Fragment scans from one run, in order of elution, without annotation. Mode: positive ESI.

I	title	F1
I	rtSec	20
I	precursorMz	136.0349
122.019,100.0 | 113.019,40.8 | 136.035,30.2 | 99.003,13.6 | 97.007,9.7

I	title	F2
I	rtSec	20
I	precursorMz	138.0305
128.951,100.0 | 55.935,72.7 | 124.015,62.3 | 115.014,29.6 | 88.968,18.6
133.025,9.8 | 136.035,9.5 | 122.019,8.5 | 72.937,7.7 | 96.044,6.8
90.948,6.6 | 70.958,6.3 | 79.940,5.0 | 56.986,4.4

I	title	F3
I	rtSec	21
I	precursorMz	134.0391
120.023,100.0 | 111.023,59.6 | 97.007,49.5 | 134.039,38.6 | 115.963,12.1
102.013,11.2 | 74.938,10.8 | 84.960,8.2 | 92.949,7.0 | 59.957,4.6

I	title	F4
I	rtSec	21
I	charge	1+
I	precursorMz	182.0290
159.013,100.0 | 130.982,24.0 | 116.966,19.3 | 144.997,17.3 | 176.981,7.4
156.997,5.9 | 104.865,4.3

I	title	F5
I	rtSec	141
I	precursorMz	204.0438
204.044,100.0 | 122.071,12.5 | 124.087,10.7 | 92.332,5.4 | 120.292,4.9
67.648,4.5 | 67.175,4.4 | 69.747,4.3 | 61.783,4.3 | 59.578,4.2

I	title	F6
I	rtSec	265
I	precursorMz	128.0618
128.062,100.0 | 86.956,7.0 | 58.066,5.9 | 116.989,4.5 | 100.076,3.8

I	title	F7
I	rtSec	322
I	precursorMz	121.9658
79.018,100.0 | 88.023,60.7 | 56.965,27.4 | 70.013,14.3 | 121.966,9.2
62.929,7.1 | 97.007,5.8

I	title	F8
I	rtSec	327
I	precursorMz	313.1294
268.097,100.0 | 286.107,51.9 | 313.131,19.7 | 241.108,4.5 | 142.897,4.3

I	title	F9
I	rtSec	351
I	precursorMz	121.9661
79.018,100.0 | 88.023,53.2 | 56.965,32.6 | 70.013,19.5 | 121.966,8.5
62.929,4.6

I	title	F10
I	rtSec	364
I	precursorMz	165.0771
165.077,100.0 | 148.087,12.4 | 107.060,11.0 | 142.025,8.6 | 101.025,8.4
83.060,7.6 | 124.087,7.4 | 113.964,6.6 | 131.974,5.1 | 136.991,4.8
81.931,4.1

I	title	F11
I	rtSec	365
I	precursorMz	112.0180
70.942,100.0 | 88.953,48.3 | 89.002,42.9 | 98.007,17.1 | 106.963,12.9
100.014,6.1 | 88.004,6.0

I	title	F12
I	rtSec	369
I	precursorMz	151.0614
151.061,100.0 | 105.070,19.6 | 68.943,11.9 | 133.065,10.7 | 128.019,10.4
100.024,7.8 | 97.911,4.2 | 63.916,4.1

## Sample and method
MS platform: Q Exactive
Method: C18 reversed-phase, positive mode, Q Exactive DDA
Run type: pooled QC
Title: Earth Microbiome Project - EMP500 - Metabolomics v2 - Q-Exactive
Tags: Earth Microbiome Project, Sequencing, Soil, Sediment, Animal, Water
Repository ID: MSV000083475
